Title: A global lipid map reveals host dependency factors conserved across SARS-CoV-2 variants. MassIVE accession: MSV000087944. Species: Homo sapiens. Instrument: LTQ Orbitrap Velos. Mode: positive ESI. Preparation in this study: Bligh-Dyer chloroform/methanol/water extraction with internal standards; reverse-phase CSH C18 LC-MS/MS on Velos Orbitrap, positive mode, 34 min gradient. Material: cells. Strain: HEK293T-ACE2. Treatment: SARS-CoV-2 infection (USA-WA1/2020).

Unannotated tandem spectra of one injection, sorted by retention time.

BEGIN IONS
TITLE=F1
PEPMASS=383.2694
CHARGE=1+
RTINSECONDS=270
116.990 100
365.261 44
321.242 30
247.172 22
277.196 21
323.195 14
366.265 13
327.086 11
291.212 8
163.145 7
325.214 7
233.135 5
319.154 5
348.331 5
337.166 5
355.231 5
351.382 5
342.089 5
185.150 4
347.313 4
295.262 4
255.901 4
257.273 4
199.128 4
265.017 3
338.319 3
339.189 3
184.017 3
207.978 3
250.156 3
284.184 3
175.087 3
341.191 2
273.847 2
259.149 2
324.275 2
END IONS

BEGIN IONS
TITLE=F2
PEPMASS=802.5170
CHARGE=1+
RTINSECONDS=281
785.506 100
199.093 27
784.864 18
587.386 3
783.812 3
741.388 2
437.315 2
503.336 2
END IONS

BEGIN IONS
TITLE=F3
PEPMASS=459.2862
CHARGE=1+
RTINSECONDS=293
441.226 100
440.220 44
331.216 18
229.037 18
330.163 16
359.125 14
230.058 14
231.068 13
423.213 11
358.185 11
341.101 10
211.125 9
212.054 9
340.136 8
329.145 7
439.219 4
213.039 4
357.104 4
313.282 3
339.293 3
312.283 3
422.273 2
END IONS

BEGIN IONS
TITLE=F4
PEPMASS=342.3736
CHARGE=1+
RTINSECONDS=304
260.995 100
324.308 54
266.317 21
325.326 17
310.201 17
300.223 13
315.147 12
296.147 8
202.209 8
212.271 7
313.909 7
175.183 6
142.086 6
268.320 5
298.260 5
282.323 4
167.924 4
307.298 4
198.061 4
333.678 4
166.130 4
300.920 3
220.834 3
286.217 3
186.095 3
327.088 3
END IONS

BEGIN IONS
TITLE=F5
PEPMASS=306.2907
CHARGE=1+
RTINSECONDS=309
250.197 100
207.194 99
288.322 54
125.132 52
275.218 32
289.212 31
204.227 19
287.280 10
263.297 10
85.093 9
264.302 9
274.313 9
200.162 8
270.270 7
165.142 7
168.139 7
265.212 7
278.296 7
209.124 6
220.145 6
194.180 6
224.205 5
236.292 4
109.993 4
101.121 4
210.173 4
268.108 4
247.024 4
206.221 4
217.178 3
242.036 3
175.212 3
187.234 3
115.096 2
123.077 2
127.165 2
END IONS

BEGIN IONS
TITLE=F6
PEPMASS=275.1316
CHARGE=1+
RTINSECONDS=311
173.053 100
215.068 57
242.969 35
200.918 27
END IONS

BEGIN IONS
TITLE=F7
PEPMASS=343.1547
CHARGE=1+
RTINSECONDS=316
163.034 100
325.256 56
269.205 25
201.220 9
311.223 8
185.198 8
282.349 7
315.124 6
243.294 6
284.997 6
254.902 5
299.006 5
297.249 5
298.101 4
192.153 4
155.041 4
168.157 3
307.210 3
326.383 3
278.906 3
161.038 3
261.125 3
249.075 2
153.166 2
END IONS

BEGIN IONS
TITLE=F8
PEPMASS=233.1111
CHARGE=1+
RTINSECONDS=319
151.029 100
173.131 17
215.142 15
163.135 9
217.881 5
171.053 3
205.012 2
END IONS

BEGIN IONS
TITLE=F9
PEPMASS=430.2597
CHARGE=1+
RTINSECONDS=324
421.436 100
412.358 75
365.125 44
413.216 34
324.344 30
331.266 26
372.243 25
371.436 24
330.312 24
279.285 24
343.158 23
394.096 20
346.236 19
348.108 19
347.165 17
293.862 17
263.059 16
336.299 14
411.326 13
308.018 13
315.903 12
299.228 11
360.114 10
286.085 10
332.222 9
386.415 9
162.803 9
368.212 9
398.278 9
183.205 9
312.247 8
328.763 8
306.073 8
303.192 7
305.099 6
149.078 6
END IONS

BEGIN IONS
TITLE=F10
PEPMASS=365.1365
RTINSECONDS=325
259.148 100
347.389 77
346.745 51
243.059 42
305.241 36
303.252 32
261.181 25
241.116 25
348.321 21
273.257 16
332.949 15
270.992 12
321.233 12
254.227 12
291.302 11
307.200 11
175.120 11
282.060 10
304.053 9
293.052 9
283.098 9
260.005 8
253.007 8
214.932 8
147.176 8
356.767 7
133.069 7
319.327 7
309.158 6
285.211 6
240.001 6
235.186 6
337.326 6
295.230 6
183.191 5
306.056 5
END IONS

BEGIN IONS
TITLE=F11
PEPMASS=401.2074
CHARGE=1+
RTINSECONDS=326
383.336 100
365.353 36
341.186 35
271.220 28
343.271 21
301.144 20
201.117 16
171.107 15
338.194 14
341.992 12
357.307 12
227.172 11
115.026 11
266.115 11
295.220 11
284.094 9
374.201 8
137.137 7
316.112 7
205.162 7
194.105 6
328.051 6
276.173 5
287.070 5
203.093 5
141.135 5
327.053 5
288.214 4
183.209 4
300.155 4
200.169 4
140.095 4
214.090 3
175.181 3
265.219 2
260.122 2
END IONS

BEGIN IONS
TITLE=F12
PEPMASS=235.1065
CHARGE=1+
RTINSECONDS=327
235.106 100
153.029 18
152.037 6
151.033 5
END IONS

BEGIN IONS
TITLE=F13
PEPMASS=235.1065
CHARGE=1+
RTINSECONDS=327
194.061 100
118.121 50
153.026 13
211.976 11
179.137 6
178.184 2
END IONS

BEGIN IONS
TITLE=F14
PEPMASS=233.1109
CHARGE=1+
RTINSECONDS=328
150.995 100
149.180 11
171.179 7
108.000 6
124.990 6
END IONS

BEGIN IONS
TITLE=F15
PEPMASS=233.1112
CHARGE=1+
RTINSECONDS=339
173.059 100
215.216 94
151.101 63
107.067 60
171.157 41
218.078 39
191.222 38
177.119 36
175.105 32
149.106 25
201.166 22
108.118 16
113.093 14
206.177 8
123.135 8
190.172 7
189.030 6
129.994 5
187.112 5
174.095 5
197.201 5
END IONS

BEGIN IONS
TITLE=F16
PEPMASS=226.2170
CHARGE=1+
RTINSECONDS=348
144.108 100
208.163 15
167.168 12
209.230 10
194.101 5
191.136 5
184.141 4
180.181 4
152.167 3
101.134 2
100.056 2
166.127 2
END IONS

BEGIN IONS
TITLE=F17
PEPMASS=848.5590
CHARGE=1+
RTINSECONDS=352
831.533 100
830.667 17
227.129 13
813.586 6
END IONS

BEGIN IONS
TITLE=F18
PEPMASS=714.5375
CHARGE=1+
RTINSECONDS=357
697.406 100
227.122 15
157.039 13
215.009 10
696.194 6
529.482 6
679.496 6
617.441 6
573.313 5
255.152 5
273.194 4
485.294 4
331.293 4
407.332 4
233.147 3
661.456 3
291.144 3
349.244 3
329.153 3
367.228 2
425.273 2
441.314 2
483.447 2
695.264 2
END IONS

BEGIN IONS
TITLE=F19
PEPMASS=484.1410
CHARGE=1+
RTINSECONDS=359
302.165 100
467.391 95
436.173 43
167.946 37
271.996 20
333.145 15
301.180 15
466.481 13
327.216 6
287.112 6
380.102 6
224.251 6
362.341 5
425.351 4
317.226 4
255.116 4
223.205 4
136.076 3
349.185 3
END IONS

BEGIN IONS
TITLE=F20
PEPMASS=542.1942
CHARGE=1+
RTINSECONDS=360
524.440 100
525.423 75
184.077 59
219.122 52
325.247 40
175.148 39
255.244 36
227.156 31
484.273 31
281.223 31
463.541 25
268.985 23
523.656 21
533.572 21
331.264 19
228.051 17
436.247 16
522.081 15
195.187 15
458.097 14
419.353 13
443.309 13
530.448 12
342.190 12
462.293 12
483.371 11
480.515 11
479.307 10
434.888 9
352.352 9
488.298 9
371.157 9
421.456 9
327.272 9
490.914 9
485.118 8
END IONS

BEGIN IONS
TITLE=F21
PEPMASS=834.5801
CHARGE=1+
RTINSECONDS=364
817.491 100
227.149 57
359.224 7
773.654 3
815.740 2
271.162 2
591.305 2
END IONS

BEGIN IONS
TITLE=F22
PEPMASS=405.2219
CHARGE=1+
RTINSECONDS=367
327.154 100
387.299 25
396.310 18
347.123 12
386.356 9
285.239 7
306.155 6
388.366 4
331.211 4
300.247 4
271.068 3
299.185 3
349.026 2
289.315 2
262.059 2
277.324 2
328.194 2
END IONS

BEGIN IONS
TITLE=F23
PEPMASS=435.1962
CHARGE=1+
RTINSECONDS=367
104.986 100
303.072 97
417.189 17
301.170 15
329.131 8
407.143 7
331.131 4
357.111 4
199.049 3
416.233 2
225.088 2
END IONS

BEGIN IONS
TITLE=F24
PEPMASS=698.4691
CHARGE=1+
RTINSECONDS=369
681.899 100
681.269 88
227.125 54
END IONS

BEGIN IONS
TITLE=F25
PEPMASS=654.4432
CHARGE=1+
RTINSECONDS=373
637.640 100
227.170 41
636.941 11
END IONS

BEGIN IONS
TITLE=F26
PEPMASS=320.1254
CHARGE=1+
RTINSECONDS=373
320.126 100
275.068 18
294.156 2
150.068 2
152.815 2
195.184 2
161.172 2
274.223 2
125.859 2
108.023 2
END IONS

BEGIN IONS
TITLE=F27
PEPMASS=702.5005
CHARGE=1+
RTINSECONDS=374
685.712 100
227.143 32
684.958 16
359.151 3
END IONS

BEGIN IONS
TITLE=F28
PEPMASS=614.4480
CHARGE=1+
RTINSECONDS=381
597.322 100
597.932 81
227.141 41
359.191 2
END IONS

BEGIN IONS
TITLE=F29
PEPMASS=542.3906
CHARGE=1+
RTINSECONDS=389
525.340 100
385.188 60
273.129 24
229.175 23
235.044 22
524.511 19
279.034 8
191.110 5
185.134 4
147.040 4
133.010 3
177.017 3
221.114 3
507.356 3
323.092 2
341.224 2
227.134 2
END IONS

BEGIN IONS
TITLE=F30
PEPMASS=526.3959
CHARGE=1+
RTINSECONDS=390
509.279 100
509.959 84
227.197 44
END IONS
